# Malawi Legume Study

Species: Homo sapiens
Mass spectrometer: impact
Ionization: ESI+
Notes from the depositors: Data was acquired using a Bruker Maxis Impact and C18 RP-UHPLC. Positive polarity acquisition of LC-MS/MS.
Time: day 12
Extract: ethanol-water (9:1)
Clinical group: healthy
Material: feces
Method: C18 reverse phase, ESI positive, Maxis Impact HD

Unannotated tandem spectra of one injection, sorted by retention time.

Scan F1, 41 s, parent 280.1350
masses = [116.070, 117.075, 119.051, 136.075, 137.079, 147.042, 220.097, 262.105, 280.135]
heights = [66, 5, 8, 100, 10, 3, 2, 7, 11]

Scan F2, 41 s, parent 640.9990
masses = [242.109, 274.113, 284.984, 290.933, 334.007, 346.927, 348.924, 373.166, 376.943, 390.822, 404.185, 455.710, 471.744, 489.021, 540.001, 602.027, 622.044, 641.001]
heights = [37, 35, 37, 53, 29, 29, 33, 40, 31, 30, 30, 43, 35, 43, 62, 97, 48, 100]

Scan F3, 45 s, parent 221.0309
masses = [106.060, 119.072, 120.080, 128.063, 129.022, 134.098, 156.138, 158.093, 170.017, 173.004, 174.018, 176.105, 177.018, 178.124, 194.983, 207.035, 211.044, 221.030]
heights = [7, 16, 9, 5, 5, 5, 6, 19, 5, 6, 5, 100, 6, 5, 5, 5, 4, 8]

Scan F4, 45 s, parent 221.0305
masses = [120.077, 127.085, 132.051, 134.059, 147.080, 156.078, 157.015, 158.093, 170.047, 172.040, 176.105, 177.108, 181.042, 191.996, 193.032, 193.065, 209.090, 221.033]
heights = [23, 8, 7, 7, 7, 7, 12, 20, 9, 7, 100, 10, 8, 11, 8, 8, 8, 23]

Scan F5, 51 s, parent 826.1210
masses = [146.060, 188.070, 189.076, 203.050, 205.096, 289.938, 331.950, 475.997, 477.982, 540.007, 558.011, 621.919, 621.958, 622.030, 623.031, 644.009]
heights = [7, 10, 3, 3, 20, 4, 2, 3, 4, 9, 2, 2, 3, 100, 16, 10]

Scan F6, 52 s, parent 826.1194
masses = [146.058, 188.069, 189.072, 205.096, 206.097, 245.937, 289.943, 393.969, 413.974, 475.992, 477.988, 540.010, 558.017, 622.028, 623.031, 644.010]
heights = [7, 23, 4, 29, 3, 3, 4, 3, 4, 3, 4, 7, 4, 100, 14, 11]

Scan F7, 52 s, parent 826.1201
masses = [146.059, 188.069, 205.096, 206.098, 475.994, 477.993, 540.006, 558.021, 622.028, 623.034, 624.034, 644.013]
heights = [3, 22, 27, 5, 3, 3, 5, 3, 100, 18, 3, 4]

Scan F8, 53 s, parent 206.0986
masses = [117.059, 118.065, 130.065, 132.081, 142.064, 143.071, 144.080, 146.059, 147.062, 159.090, 170.059, 188.069, 189.072, 206.100]
heights = [2, 11, 3, 6, 3, 5, 13, 46, 5, 7, 4, 100, 14, 2]

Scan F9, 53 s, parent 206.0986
masses = [118.065, 132.080, 143.072, 144.080, 146.059, 147.062, 159.090, 170.059, 188.069, 189.072]
heights = [8, 4, 3, 8, 27, 3, 7, 3, 100, 13]

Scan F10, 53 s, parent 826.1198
masses = [188.069, 189.072, 205.095, 206.099, 331.953, 393.972, 477.988, 540.007, 622.030, 623.032, 624.031, 644.009]
heights = [20, 2, 27, 3, 2, 2, 2, 6, 100, 15, 3, 3]

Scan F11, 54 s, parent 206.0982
masses = [118.065, 130.064, 132.081, 142.065, 143.071, 144.080, 146.059, 147.062, 159.090, 170.058, 188.069, 189.072]
heights = [9, 2, 5, 2, 4, 9, 32, 4, 7, 4, 100, 14]

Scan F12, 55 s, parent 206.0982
masses = [118.064, 132.080, 142.064, 143.072, 144.080, 146.059, 147.063, 159.091, 170.059, 188.069, 189.072]
heights = [8, 5, 3, 3, 8, 29, 2, 6, 4, 100, 15]

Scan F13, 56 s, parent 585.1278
masses = [149.951, 175.006, 191.995, 193.015, 194.019, 211.029, 227.071, 234.071, 239.021, 257.039, 287.955, 357.063, 385.072, 403.068, 404.074, 421.080, 521.211, 558.011]
heights = [12, 11, 11, 50, 13, 78, 17, 15, 26, 34, 13, 16, 11, 100, 26, 21, 12, 12]

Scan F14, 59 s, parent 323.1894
masses = [98.058, 116.070, 126.055, 156.076, 165.101, 169.132, 197.128, 198.135, 205.092, 211.143, 213.120, 225.135, 255.138, 274.155, 275.154, 312.186, 313.186, 323.186]
heights = [17, 23, 23, 62, 17, 71, 82, 31, 18, 50, 57, 29, 25, 100, 23, 19, 19, 65]

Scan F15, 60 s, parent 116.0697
masses = [92.953, 116.070]
heights = [11, 100]

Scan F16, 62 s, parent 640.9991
masses = [188.067, 229.093, 259.958, 326.085, 331.142, 371.975, 408.933, 487.169, 499.272, 529.010, 562.011, 574.055, 580.887, 582.027, 602.017, 603.023, 617.963, 624.036]
heights = [22, 22, 26, 29, 24, 26, 27, 31, 31, 29, 31, 23, 36, 30, 100, 46, 27, 29]

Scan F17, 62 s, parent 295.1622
masses = [86.098, 98.089, 118.925, 123.080, 136.060, 152.053, 162.090, 182.078, 212.989, 216.968, 223.172, 224.084, 243.031, 252.955, 276.124, 279.224, 284.023, 295.162]
heights = [100, 6, 6, 5, 38, 7, 5, 21, 6, 8, 5, 5, 5, 5, 11, 5, 8, 14]

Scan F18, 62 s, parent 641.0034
masses = [146.058, 191.226, 219.034, 219.934, 292.159, 340.136, 341.995, 354.212, 369.056, 376.453, 477.944, 480.026, 501.983, 537.914, 582.018, 602.020, 630.998, 640.998]
heights = [12, 12, 13, 12, 14, 16, 14, 14, 12, 12, 13, 13, 13, 13, 24, 32, 13, 100]

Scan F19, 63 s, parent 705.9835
masses = [293.997, 311.954, 373.352, 381.093, 489.581, 521.877, 522.884, 555.057, 558.047, 582.963, 601.952, 602.008, 602.036, 622.036, 644.015, 645.010, 651.097, 705.974]
heights = [13, 9, 13, 10, 10, 13, 17, 10, 13, 12, 13, 16, 17, 11, 100, 19, 12, 54]

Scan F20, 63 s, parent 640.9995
masses = [75.048, 325.219, 335.070, 335.144, 393.997, 414.983, 457.992, 484.077, 525.144, 555.193, 572.255, 602.025, 603.026, 619.570, 622.040, 634.246, 637.973, 640.998]
heights = [15, 16, 16, 15, 16, 17, 18, 19, 14, 15, 20, 46, 18, 14, 27, 18, 15, 100]

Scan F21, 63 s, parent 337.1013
masses = [100.024, 116.032, 120.081, 143.084, 156.043, 156.068, 166.027, 188.036, 188.063, 206.922, 210.144, 211.020, 222.113, 235.105, 272.106, 292.937, 320.097, 337.100]
heights = [6, 7, 7, 6, 8, 8, 8, 9, 7, 6, 9, 6, 10, 10, 6, 6, 11, 100]

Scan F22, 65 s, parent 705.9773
masses = [169.076, 176.913, 269.314, 432.898, 438.098, 505.112, 524.150, 540.800, 569.736, 584.664, 602.021, 619.961, 622.027, 632.146, 644.011, 645.006, 685.991, 705.979]
heights = [7, 8, 8, 6, 7, 8, 12, 7, 7, 8, 15, 8, 15, 8, 100, 8, 9, 61]

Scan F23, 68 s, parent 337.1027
masses = [130.069, 160.089, 172.954, 185.011, 209.946, 213.104, 228.098, 236.240, 242.939, 256.904, 257.027, 277.017, 294.928, 305.014, 318.144, 320.110, 334.024, 337.101]
heights = [12, 6, 8, 6, 7, 7, 6, 8, 7, 6, 6, 7, 9, 7, 13, 7, 7, 100]

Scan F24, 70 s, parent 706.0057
masses = [247.015, 321.973, 403.097, 465.185, 476.226, 478.962, 488.175, 519.932, 524.229, 533.181, 546.301, 582.009, 597.884, 602.017, 622.036, 644.008, 645.023, 675.450]
heights = [9, 8, 7, 8, 8, 8, 9, 8, 7, 9, 9, 12, 7, 17, 10, 100, 24, 10]

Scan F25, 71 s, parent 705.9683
masses = [154.923, 229.152, 276.932, 329.939, 395.972, 446.163, 452.181, 494.370, 501.982, 555.567, 602.017, 603.028, 608.012, 622.021, 644.008, 645.023, 645.158, 657.955]
heights = [6, 6, 6, 6, 6, 7, 7, 6, 6, 9, 18, 9, 6, 16, 100, 23, 7, 8]

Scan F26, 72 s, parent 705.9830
masses = [219.133, 245.972, 265.948, 283.988, 294.002, 371.956, 372.042, 472.527, 476.164, 482.967, 521.123, 582.013, 602.016, 622.028, 641.689, 644.007, 645.027, 705.985]
heights = [8, 11, 8, 7, 13, 16, 7, 9, 11, 8, 10, 33, 34, 37, 8, 100, 11, 79]

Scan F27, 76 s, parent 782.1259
masses = [142.034, 144.079, 159.060, 161.105, 193.028, 347.828, 442.514, 478.450, 509.078, 519.968, 531.460, 560.973, 607.103, 621.963, 622.029, 623.019, 644.008, 644.951]
heights = [8, 100, 10, 47, 9, 10, 9, 10, 9, 9, 8, 8, 11, 9, 47, 11, 8, 9]

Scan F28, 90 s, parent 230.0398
masses = [86.101, 87.101, 94.074, 108.090, 116.069, 117.072, 119.014, 136.930, 148.080, 157.014, 164.896, 168.995, 170.081, 175.116, 181.944, 199.095, 214.968, 230.038]
heights = [8, 9, 5, 10, 14, 11, 8, 6, 7, 7, 9, 10, 8, 7, 8, 9, 6, 100]

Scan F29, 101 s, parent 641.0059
masses = [168.061, 199.113, 299.054, 316.103, 319.921, 334.926, 359.044, 373.960, 416.926, 503.798, 538.996, 561.944, 582.020, 602.019, 603.020, 622.345, 639.337, 641.003]
heights = [22, 13, 13, 16, 16, 13, 12, 16, 14, 14, 14, 15, 20, 52, 17, 15, 25, 100]

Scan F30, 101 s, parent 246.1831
masses = [85.028, 86.098, 87.099, 112.079, 132.102, 137.030, 166.044, 175.045, 180.942, 194.056, 199.173, 210.148, 218.127, 219.011, 219.080, 221.078, 229.082, 246.184]
heights = [8, 100, 7, 6, 15, 5, 5, 3, 5, 3, 11, 7, 3, 3, 5, 4, 4, 8]

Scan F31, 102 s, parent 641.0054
masses = [131.116, 195.113, 218.196, 233.070, 290.912, 351.961, 418.957, 429.193, 517.997, 559.260, 582.016, 583.017, 588.298, 602.017, 603.022, 637.958, 639.339, 641.000]
heights = [16, 19, 19, 14, 18, 28, 16, 15, 24, 22, 14, 24, 20, 80, 20, 15, 22, 100]

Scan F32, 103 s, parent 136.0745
masses = [79.056, 105.034, 111.895, 127.047, 136.073]
heights = [15, 6, 6, 11, 100]

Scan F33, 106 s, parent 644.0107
masses = [133.064, 138.060, 224.953, 245.973, 266.929, 274.093, 366.024, 416.229, 422.159, 580.674, 601.957, 602.021, 640.943, 641.018, 641.346, 641.505, 642.167, 644.011]
heights = [3, 2, 3, 2, 2, 3, 2, 2, 2, 2, 4, 8, 2, 13, 3, 11, 2, 100]

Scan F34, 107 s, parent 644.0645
masses = [149.062, 153.989, 181.110, 204.038, 204.084, 207.114, 265.986, 320.081, 323.170, 383.192, 428.044, 531.948, 543.035, 562.014, 602.025, 622.160, 640.999, 641.511]
heights = [20, 19, 20, 29, 41, 22, 24, 21, 23, 20, 20, 27, 31, 24, 61, 20, 100, 24]

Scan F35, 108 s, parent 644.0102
masses = [130.060, 208.966, 226.917, 283.072, 290.062, 292.095, 346.092, 430.203, 477.573, 508.258, 514.523, 553.564, 602.022, 622.029, 640.766, 640.924, 641.016, 644.010]
heights = [2, 2, 2, 2, 2, 2, 3, 3, 2, 2, 2, 2, 4, 3, 2, 2, 11, 100]

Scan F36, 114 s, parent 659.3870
masses = [126.052, 147.042, 156.075, 204.084, 211.141, 317.067, 366.134, 379.086, 396.114, 449.243, 494.180, 505.243, 546.314, 549.092, 576.640, 615.183, 622.040, 659.394]
heights = [32, 10, 14, 10, 23, 12, 12, 15, 10, 11, 10, 9, 14, 11, 9, 12, 16, 100]

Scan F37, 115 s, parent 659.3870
masses = [136.064, 156.078, 183.145, 211.139, 294.182, 332.028, 349.666, 352.195, 449.250, 565.476, 594.632, 639.385, 641.000, 651.061, 653.619, 655.758, 657.338, 659.387]
heights = [7, 8, 8, 10, 8, 7, 8, 11, 24, 7, 8, 7, 7, 8, 7, 9, 8, 100]

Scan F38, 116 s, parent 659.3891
masses = [126.053, 183.148, 195.106, 308.196, 349.669, 352.196, 391.232, 409.248, 428.363, 449.255, 450.260, 505.313, 522.337, 546.300, 547.296, 602.023, 641.012, 659.386]
heights = [13, 15, 12, 10, 19, 13, 11, 8, 14, 30, 11, 9, 10, 11, 8, 13, 9, 100]

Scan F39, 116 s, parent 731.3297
masses = [75.046, 84.050, 138.056, 168.065, 177.045, 186.074, 204.086, 217.115, 314.168, 315.182, 366.140, 415.212, 513.845, 549.300, 585.323, 586.297, 622.029, 699.858]
heights = [14, 18, 49, 53, 11, 19, 100, 18, 34, 13, 66, 13, 13, 22, 31, 19, 12, 13]

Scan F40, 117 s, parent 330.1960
masses = [86.098, 98.061, 110.071, 126.055, 156.075, 157.078, 167.116, 183.148, 184.150, 195.110, 211.142, 212.144, 225.127, 255.146, 274.155, 294.178, 312.190, 330.197]
heights = [78, 18, 20, 28, 100, 9, 9, 73, 12, 19, 66, 9, 14, 17, 72, 15, 16, 56]

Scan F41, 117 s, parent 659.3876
masses = [126.053, 138.054, 156.075, 183.145, 195.113, 204.088, 211.139, 314.168, 316.105, 326.091, 330.197, 403.247, 449.246, 450.261, 546.299, 547.311, 622.022, 659.386]
heights = [10, 8, 19, 14, 9, 8, 8, 5, 4, 5, 4, 5, 28, 11, 22, 8, 4, 100]

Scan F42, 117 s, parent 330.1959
masses = [86.098, 98.061, 110.071, 126.054, 156.076, 157.079, 167.118, 169.133, 183.147, 195.112, 211.142, 212.144, 225.126, 255.144, 274.156, 294.179, 312.189, 330.195]
heights = [74, 15, 16, 25, 100, 10, 9, 13, 92, 18, 67, 10, 29, 18, 87, 16, 22, 67]

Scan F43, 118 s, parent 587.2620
masses = [75.046, 84.045, 126.055, 127.037, 138.052, 139.056, 168.063, 186.073, 203.102, 204.083, 205.089, 231.096, 292.099, 314.167, 344.181, 366.135, 459.239, 585.318]
heights = [10, 6, 38, 6, 27, 7, 10, 39, 19, 100, 17, 12, 10, 14, 16, 22, 11, 11]

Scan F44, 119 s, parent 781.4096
masses = [160.132, 171.109, 181.102, 187.106, 188.112, 201.121, 229.118, 307.102, 355.196, 356.199, 367.197, 368.203, 407.197, 428.225, 553.298, 595.310, 622.030, 781.413]
heights = [5, 11, 10, 29, 7, 13, 8, 5, 18, 5, 13, 6, 5, 5, 12, 6, 12, 100]

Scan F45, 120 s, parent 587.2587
masses = [75.047, 126.055, 138.051, 144.063, 186.074, 203.103, 204.085, 229.152, 231.097, 322.176, 344.178, 366.136, 393.969, 394.176, 459.250, 478.179, 512.192, 549.290]
heights = [10, 24, 11, 22, 29, 10, 100, 11, 19, 10, 10, 20, 7, 7, 22, 7, 8, 10]

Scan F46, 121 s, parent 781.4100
masses = [141.105, 169.099, 171.107, 181.093, 187.107, 199.104, 229.115, 313.193, 355.197, 356.199, 367.199, 397.202, 427.237, 553.293, 595.302, 622.029, 644.012, 781.410]
heights = [4, 9, 3, 5, 34, 16, 4, 5, 27, 5, 9, 3, 4, 13, 4, 4, 4, 100]

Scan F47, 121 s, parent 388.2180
masses = [126.055, 183.151, 187.104, 195.115, 211.141, 226.116, 252.131, 272.120, 283.157, 284.165, 305.070, 312.192, 331.677, 332.181, 367.199, 371.188, 376.161, 388.216]
heights = [28, 52, 60, 13, 27, 28, 13, 72, 13, 12, 18, 19, 100, 52, 38, 16, 12, 51]

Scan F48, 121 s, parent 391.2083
masses = [86.098, 126.054, 171.110, 174.059, 181.096, 187.106, 189.114, 199.105, 201.124, 229.118, 272.121, 277.151, 278.143, 331.116, 355.197, 367.196, 388.673, 389.233]
heights = [12, 8, 10, 8, 18, 100, 10, 24, 23, 12, 18, 8, 9, 8, 9, 31, 8, 7]

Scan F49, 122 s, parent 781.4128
masses = [168.065, 171.114, 181.100, 187.107, 188.111, 199.106, 201.130, 204.083, 209.090, 229.112, 258.140, 355.197, 356.202, 367.197, 553.298, 554.300, 595.319, 781.409]
heights = [5, 6, 6, 40, 6, 4, 3, 4, 4, 5, 3, 13, 6, 11, 13, 4, 4, 100]

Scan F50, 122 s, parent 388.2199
masses = [86.099, 87.099, 155.000, 183.148, 187.105, 199.104, 211.108, 211.142, 226.117, 229.111, 272.121, 273.118, 283.152, 331.675, 332.182, 371.186, 372.185, 388.215]
heights = [60, 18, 14, 46, 23, 18, 14, 58, 32, 20, 67, 14, 28, 100, 20, 22, 18, 78]

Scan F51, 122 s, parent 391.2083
masses = [167.028, 173.121, 184.166, 187.106, 188.102, 189.109, 199.106, 201.126, 219.147, 229.114, 277.146, 278.119, 332.179, 348.995, 360.019, 367.188, 388.726, 389.195]
heights = [11, 8, 8, 100, 17, 13, 16, 29, 13, 21, 17, 9, 10, 9, 9, 17, 18, 9]

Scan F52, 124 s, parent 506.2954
masses = [86.099, 98.059, 126.053, 131.083, 144.065, 163.057, 188.108, 192.886, 195.110, 215.136, 252.059, 267.009, 311.950, 312.185, 361.126, 409.236, 422.885, 506.298]
heights = [9, 10, 9, 9, 8, 9, 9, 10, 16, 24, 8, 8, 9, 40, 8, 16, 8, 100]

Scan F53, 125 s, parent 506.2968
masses = [116.071, 126.056, 156.156, 163.082, 204.085, 215.136, 218.121, 242.018, 312.182, 323.399, 393.169, 403.100, 409.251, 435.171, 441.020, 449.246, 504.271, 506.295]
heights = [4, 14, 4, 5, 5, 19, 7, 4, 6, 5, 5, 5, 5, 4, 4, 4, 6, 100]

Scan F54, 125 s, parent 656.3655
masses = [126.054, 138.057, 171.111, 183.150, 186.080, 204.082, 211.140, 237.118, 288.150, 295.182, 325.177, 353.203, 367.151, 385.207, 386.212, 449.248, 638.299, 656.371]
heights = [23, 25, 28, 22, 18, 20, 16, 13, 17, 19, 17, 14, 14, 76, 33, 58, 15, 100]

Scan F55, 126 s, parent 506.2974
masses = [98.064, 126.055, 195.108, 213.121, 215.139, 251.995, 312.187, 313.199, 340.823, 344.180, 410.332, 435.739, 462.221, 469.970, 480.855, 499.932, 504.210, 506.292]
heights = [17, 27, 25, 13, 20, 11, 12, 10, 9, 9, 12, 8, 23, 11, 9, 10, 11, 100]

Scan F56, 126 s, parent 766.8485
masses = [126.054, 138.053, 168.065, 186.074, 204.085, 366.140, 367.144, 385.201, 455.104, 512.193, 513.202, 569.225, 637.223, 654.147, 656.369, 657.352, 693.820, 694.327]
heights = [16, 65, 51, 29, 100, 94, 12, 72, 13, 48, 12, 16, 12, 12, 35, 12, 15, 12]

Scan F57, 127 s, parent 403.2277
masses = [126.054, 156.070, 183.145, 212.130, 214.142, 258.145, 262.114, 275.172, 311.208, 330.202, 376.208, 377.219, 382.012, 385.216, 385.725, 394.220, 395.229, 401.179]
heights = [13, 36, 14, 13, 81, 22, 12, 16, 12, 13, 31, 20, 13, 100, 27, 54, 19, 12]

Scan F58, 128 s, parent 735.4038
masses = [148.816, 168.067, 169.095, 204.079, 266.153, 274.137, 308.031, 337.218, 365.221, 371.189, 372.193, 498.120, 523.664, 607.981, 664.358, 665.370, 666.367, 735.408]
heights = [11, 12, 27, 14, 32, 37, 11, 23, 9, 69, 17, 10, 10, 11, 11, 9, 10, 100]

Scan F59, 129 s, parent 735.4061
masses = [84.049, 126.058, 141.101, 167.116, 169.098, 169.134, 195.113, 199.106, 266.151, 266.190, 274.138, 294.180, 337.226, 365.216, 371.189, 372.192, 373.199, 735.406]
heights = [5, 5, 11, 7, 22, 6, 7, 9, 22, 8, 23, 6, 15, 13, 71, 24, 5, 100]

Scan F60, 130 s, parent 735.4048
masses = [141.101, 169.094, 195.112, 199.105, 266.148, 274.138, 275.147, 294.173, 315.183, 337.226, 365.215, 366.220, 371.189, 372.194, 657.243, 686.564, 733.313, 735.404]
heights = [17, 26, 13, 13, 17, 14, 6, 10, 6, 15, 18, 5, 74, 18, 5, 7, 8, 100]

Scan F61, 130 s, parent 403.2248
masses = [84.083, 110.073, 156.075, 156.101, 157.083, 196.131, 214.046, 214.141, 275.170, 293.183, 294.184, 352.188, 376.209, 376.715, 385.215, 385.720, 386.716, 394.221]
heights = [10, 31, 33, 8, 11, 8, 10, 66, 8, 16, 13, 13, 27, 26, 100, 43, 10, 63]

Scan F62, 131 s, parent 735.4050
masses = [141.105, 167.114, 169.096, 177.087, 197.129, 199.103, 266.148, 274.137, 296.160, 310.029, 337.218, 365.219, 371.191, 372.195, 373.204, 664.371, 733.305, 735.404]
heights = [7, 6, 35, 7, 7, 6, 26, 24, 7, 6, 11, 10, 100, 17, 8, 8, 7, 82]

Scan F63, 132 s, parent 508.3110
masses = [126.055, 138.056, 144.066, 169.132, 171.113, 186.074, 197.126, 199.111, 204.082, 215.137, 288.148, 312.190, 313.194, 366.102, 371.170, 385.207, 409.243, 508.311]
heights = [35, 22, 15, 31, 13, 17, 33, 20, 22, 62, 17, 61, 18, 13, 13, 41, 55, 100]

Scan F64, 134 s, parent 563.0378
masses = [76.047, 156.042, 291.130, 293.011, 294.014, 295.011, 296.002, 311.017, 312.026, 320.046, 344.992, 363.009, 418.480, 429.182, 446.293, 466.200, 475.223, 561.230]
heights = [2, 3, 2, 100, 13, 8, 2, 13, 3, 5, 2, 3, 2, 2, 3, 2, 2, 3]

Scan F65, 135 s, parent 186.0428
masses = [85.105, 103.055, 105.069, 107.026, 112.021, 116.029, 121.024, 130.028, 131.049, 139.035, 155.057, 157.981, 158.039, 163.040, 164.042, 174.983, 177.021, 186.043]
heights = [6, 5, 17, 52, 8, 35, 42, 100, 12, 13, 6, 5, 6, 10, 8, 7, 18, 17]

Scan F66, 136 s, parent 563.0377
masses = [115.062, 137.058, 172.106, 178.083, 208.066, 216.074, 291.224, 293.014, 294.018, 295.005, 295.090, 297.238, 309.160, 400.195, 407.061, 452.221, 456.412, 560.207]
heights = [5, 5, 5, 4, 4, 7, 5, 100, 18, 14, 6, 5, 5, 6, 5, 5, 5, 5]

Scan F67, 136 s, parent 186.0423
masses = [89.021, 98.019, 103.054, 105.069, 107.027, 116.030, 121.025, 125.034, 130.027, 130.176, 131.030, 131.049, 135.827, 139.032, 142.052, 164.046, 177.021, 177.042]
heights = [6, 16, 12, 22, 33, 10, 56, 6, 100, 6, 6, 12, 5, 21, 10, 9, 25, 13]

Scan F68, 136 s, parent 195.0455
masses = [120.032, 120.081, 121.026, 121.084, 124.059, 135.043, 137.042, 139.032, 151.097, 160.987, 165.020, 167.072, 171.997, 177.020, 179.120, 185.025, 186.037, 190.992]
heights = [4, 100, 4, 30, 5, 16, 6, 4, 6, 4, 4, 3, 4, 8, 6, 7, 5, 5]

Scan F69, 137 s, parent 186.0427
masses = [91.055, 103.055, 104.059, 105.071, 107.027, 116.032, 121.023, 130.028, 139.032, 154.044, 155.042, 159.008, 163.044, 164.049, 172.038, 177.020, 177.043, 186.041]
heights = [6, 8, 5, 29, 26, 15, 65, 100, 44, 6, 12, 10, 7, 31, 6, 16, 13, 19]

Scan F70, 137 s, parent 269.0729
masses = [108.046, 116.030, 121.021, 121.063, 130.025, 139.033, 142.054, 148.039, 156.010, 163.041, 164.047, 177.019, 186.041, 195.046, 202.061, 204.061, 221.105, 241.033]
heights = [38, 24, 16, 13, 26, 11, 9, 7, 100, 11, 15, 18, 43, 25, 7, 9, 8, 13]

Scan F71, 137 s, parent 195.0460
masses = [89.058, 107.028, 112.019, 120.081, 121.081, 122.093, 123.853, 130.029, 131.048, 134.101, 135.042, 139.074, 144.103, 151.114, 160.982, 168.120, 177.087, 184.097]
heights = [4, 4, 4, 100, 8, 5, 4, 3, 4, 10, 7, 3, 3, 4, 4, 4, 5, 4]

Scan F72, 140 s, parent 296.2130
masses = [84.963, 95.088, 99.044, 101.023, 113.096, 116.072, 116.105, 158.119, 178.056, 191.063, 195.023, 231.172, 251.022, 251.045, 257.081, 264.096, 294.176, 296.216]
heights = [7, 10, 7, 8, 9, 10, 7, 15, 6, 8, 7, 8, 9, 10, 10, 8, 10, 100]

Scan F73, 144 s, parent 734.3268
masses = [75.048, 126.054, 138.055, 139.053, 144.063, 147.071, 168.065, 186.071, 204.085, 205.092, 244.127, 274.138, 365.225, 366.136, 499.251, 569.215, 591.313, 622.023]
heights = [20, 29, 60, 23, 43, 18, 33, 19, 100, 17, 76, 20, 16, 67, 17, 17, 65, 18]

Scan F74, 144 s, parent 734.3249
masses = [126.052, 138.052, 144.065, 168.066, 186.072, 204.084, 244.125, 245.127, 294.177, 343.199, 366.130, 371.188, 372.193, 512.174, 512.207, 515.173, 580.265, 591.315]
heights = [15, 51, 16, 19, 24, 86, 100, 13, 13, 13, 61, 40, 15, 16, 14, 14, 22, 31]
